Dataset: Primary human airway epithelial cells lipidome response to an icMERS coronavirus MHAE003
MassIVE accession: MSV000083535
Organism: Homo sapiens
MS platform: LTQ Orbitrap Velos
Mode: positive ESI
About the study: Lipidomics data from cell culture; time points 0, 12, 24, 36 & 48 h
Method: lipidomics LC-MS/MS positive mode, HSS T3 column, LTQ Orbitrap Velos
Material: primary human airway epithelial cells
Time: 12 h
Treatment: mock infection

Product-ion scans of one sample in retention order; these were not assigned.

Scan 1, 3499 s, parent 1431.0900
High (50-100%): [727.7888,728.7206,729.6619]
Mid (15-50%): [365.3360,390.4608,587.7449,702.7138,703.7483,704.7692,705.8607,726.8492,952.1295]
Low (0-15%): [339.4070,340.2084,366.4469,391.3979,393.4764,394.3873,537.6100,561.8248,562.7697,588.7387,678.7140,679.6860,710.9290,752.8879,754.0248,926.1444,927.0425,928.1162,950.0938,951.2181,1349.2579,1373.0483]

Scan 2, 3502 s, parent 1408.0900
High (50-100%): [703.8700,704.7883,705.8362]
Mid (15-50%): [563.8127,564.8040,702.8612,839.0238,840.9846,926.1349,927.1238,928.1897]
Low (0-15%): [283.9130,366.3831,391.2137,565.8375,679.7488,686.7234,687.7013,706.8971,732.8975,771.1674,812.5538,822.8561,839.9803,844.9380,872.4240,929.0834,1004.1097,1390.5012]

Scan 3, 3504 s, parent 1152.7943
High (50-100%): [666.8844,991.1287]
Mid (15-50%): [282.2781,498.5064,631.5723,649.0965,691.0798,739.1202,792.9006,828.9874,839.9147,937.1041,1117.3556,1134.1525,1134.9844]
Low (0-15%): [299.7141,516.8624,568.7925,569.8788,579.0018,592.4680,647.8759,696.8060,774.7794,802.2876,864.1732,909.6658,927.7035,935.5400,955.1748,977.3251,989.9637,1032.9269,1037.2904,1041.2521,1105.3455]

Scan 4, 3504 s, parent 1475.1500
High (50-100%): [630.7714,631.7341,772.8495]
Mid (15-50%): [629.7927,632.8455,703.8151,704.8085,771.8461,773.9812]
Low (0-15%): [364.3857,366.4359,705.7067,770.9104,994.3854,995.1412,996.1289,1024.1953,1269.6311]

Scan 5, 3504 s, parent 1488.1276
High (50-100%): [744.9087]
Mid (15-50%): [718.9469,786.8420]
Low (0-15%): [603.8019,728.9441,730.9291,743.0883,746.1562,758.1956,758.9247,770.9450,928.0861,1248.9915,1310.4873,1429.4110]

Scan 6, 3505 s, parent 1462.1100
High (50-100%): [617.8452,618.7836,619.9100,758.8080,759.8762]
Mid (15-50%): [703.8638,746.9873,760.8868]
Low (0-15%): [365.4408,391.3450,564.1198,592.7406,702.8479,716.7961,718.8934,721.1323,744.9714,981.8344,983.1693,1044.1857,1205.4266,1316.5697,1368.9452,1373.3677,1380.0028,1401.4098,1425.6448,1444.4050]

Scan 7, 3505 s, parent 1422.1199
High (50-100%): [838.9861]
Mid (15-50%): [577.7047,578.7214,719.8783]
Low (0-15%): [364.3771,579.8953,702.7595,703.8440,704.8376,718.7192,720.9445,744.6975,794.6733,812.9801,813.8560,898.9546,943.0311,1351.3396,1370.4025]

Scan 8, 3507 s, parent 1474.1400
High (50-100%): [629.8195,630.9102,771.8938]
Mid (15-50%): [631.8521,702.8987,703.8391,770.8503,772.9643]
Low (0-15%): [704.8782,746.8923,773.9877,992.7108,994.3480,995.1415]

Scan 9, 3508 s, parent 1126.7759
High (50-100%): [498.5807,641.1096,965.0962]
Mid (15-50%): [524.8564,540.6607,588.4844,623.0710,673.0132,804.1049,884.8663,934.6129,988.0017,1015.1281,1095.4586,1109.8939]
Low (0-15%): [211.2600,253.2533,342.7106,401.6901,443.8185,496.4668,522.6658,585.8857,680.3032,690.4714,708.5368,748.9420,802.8745,921.0789,929.0569,938.2107,947.3431,1053.3689,1086.8616,1102.4067,1108.9871]

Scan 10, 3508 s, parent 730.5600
High (50-100%): [339.2892,340.2927,341.2952]
Mid (15-50%): [184.0731,391.2800]
Low (0-15%): [390.2765,392.2828]

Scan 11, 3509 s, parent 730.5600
High (50-100%): [390.4380,391.4278]
Mid (15-50%): [340.4179,392.4239,711.7968,712.7943]

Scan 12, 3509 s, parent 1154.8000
High (50-100%): [668.9621,830.0714,993.0557]
Mid (15-50%): [650.0034,667.9126,778.9427,844.1851,940.8990,999.6167,1111.0967,1112.2223,1123.4242,1137.1396]
Low (0-15%): [249.1714,283.9171,378.2623,448.2195,479.2112,499.7660,524.3087,551.6821,553.7042,562.0352,679.0892,701.2334,761.3007,772.8390,813.9401,831.2083,831.9381,850.1609,957.6201,987.8761,1043.2899,1057.9392,1135.7964]

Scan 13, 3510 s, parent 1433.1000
High (50-100%): [390.4235,703.8173,729.7494,730.8721]
Mid (15-50%): [340.4154,391.4749,704.8043,705.7230,728.8550,731.8734,952.2168,953.2305,954.0914]
Low (0-15%): [366.4465,562.8582,563.7875,564.7071,571.9841,587.7814,588.9479,589.9166,590.8834,685.8383,702.8785,712.8104,713.7867,728.1573,978.1267,1047.7485]

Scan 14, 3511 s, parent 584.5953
High (50-100%): [566.7683]
Low (0-15%): [482.7254,510.6745,524.6710,529.5601,538.7460,550.7665,567.6979]

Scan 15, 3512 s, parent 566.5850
High (50-100%): [548.8068]
Mid (15-50%): [549.7733]

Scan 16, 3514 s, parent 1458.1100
High (50-100%): [728.7682,729.8059,730.8815]
Mid (15-50%): [390.4428,391.4755,588.7304,978.3285,979.2023]
Low (0-15%): [587.8170,589.8157,977.3923]

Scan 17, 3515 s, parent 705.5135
High (50-100%): [365.3886,366.3679,367.4047,564.7323,565.7152]
Mid (15-50%): [184.1307,340.3969,364.3790,687.7848,688.8820]
Low (0-15%): [368.3768,393.4312,563.7301,647.7509,648.7675,661.7301]

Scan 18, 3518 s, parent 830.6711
High (50-100%): [689.8679]
Mid (15-50%): [645.9122]
Low (0-15%): [184.1904,772.9235,812.8895,813.8807]

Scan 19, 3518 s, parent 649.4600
High (50-100%): [593.5975]
Mid (15-50%): [592.7107]
Low (0-15%): [537.5195,594.3033,630.8441]

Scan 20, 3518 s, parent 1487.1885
High (50-100%): [617.9163,618.8346,729.9130,758.8331,759.9333]
Mid (15-50%): [728.2114,728.9113]
Low (0-15%): [568.2256,587.8875,619.4390,716.8887,747.3300,784.9535,786.0896,802.8624,810.5211,889.9009,925.9093,966.6051,987.1932,1006.3489,1007.0692,1008.1245,1068.1803,1092.3750,1220.3158,1292.7769,1311.5183,1469.7526]

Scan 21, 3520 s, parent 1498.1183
High (50-100%): [629.7387,770.7876]
Mid (15-50%): [728.8048]
Low (0-15%): [390.4105,655.7593,769.7192,796.8302,1019.1255]

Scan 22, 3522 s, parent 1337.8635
High (50-100%): [772.9535]
Low (0-15%): [441.1423,566.9709,568.0205,642.3868,649.1093,770.8937,772.2709,774.0641,971.9103,1174.0087,1292.8322]

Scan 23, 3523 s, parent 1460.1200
High (50-100%): [729.8714,730.8949,731.8328]
Mid (15-50%): [391.4662,591.7980,728.7355,732.8456,980.2367,981.1328]
Low (0-15%): [339.4127,340.6875,462.4879,570.9000,587.8272,588.9216,589.8221,590.7976,617.9389,712.9284,758.7977,977.0332,978.4202,979.1875,1253.3129,1319.6766,1428.4314]

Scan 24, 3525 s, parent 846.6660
High (50-100%): [104.1070,184.0730]
Mid (15-50%): [846.6557]
Low (0-15%): [156.9780,237.2517,522.8086,525.7071,535.3187,661.6053]

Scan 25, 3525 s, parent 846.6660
High (50-100%): [661.8316]
Mid (15-50%): [788.8811]
Low (0-15%): [659.7811,660.8120,705.7698,829.0623]

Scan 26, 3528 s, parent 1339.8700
High (50-100%): [773.0393,773.8634]
Mid (15-50%): [772.4146,775.0443]
Low (0-15%): [348.6646,541.9297,566.8669,567.8209,568.8474,788.8939,835.8629,990.0341,1015.0587,1238.8984,1276.2601,1307.6854,1322.4550]

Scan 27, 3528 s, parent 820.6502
High (50-100%): [184.0733]
Mid (15-50%): [255.2316,283.2633,311.2946]
Low (0-15%): [104.1072,246.0887,820.6383]

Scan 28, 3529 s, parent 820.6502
High (50-100%): [255.3076,283.3460,635.8049,679.8837,802.8766]
Mid (15-50%): [184.0961,634.7457,761.8070,762.8911,777.8307]
Low (0-15%): [185.0736,246.1613,260.2602,565.7860,593.8801,633.8589,636.6306,665.6466,747.0684,760.9188,776.9708,803.9340]

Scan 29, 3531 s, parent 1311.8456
High (50-100%): [746.9987]
Low (0-15%): [566.8197,727.2014,745.0056,746.0618,747.9563,769.9086,773.0646,786.0962,788.9840,826.0680,828.9738,923.0979,934.2775,1008.0581,1063.3990,1073.3568,1121.4186,1294.2656]

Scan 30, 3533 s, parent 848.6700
High (50-100%): [184.1446,789.9147,790.9662,831.0814]
Mid (15-50%): [246.2953,663.8730]
Low (0-15%): [186.0691,262.3009,284.9760,398.4769,458.8722,465.2430,471.5736,482.5631,497.5475,524.6155,531.4654,566.9092,605.7681,649.2485,662.0202,662.8812,665.9268,676.8700,707.9103,708.9830,729.8667,745.6185,751.1863,763.9775,772.9248,788.7573,812.8037,818.3691,819.1567,832.0912]
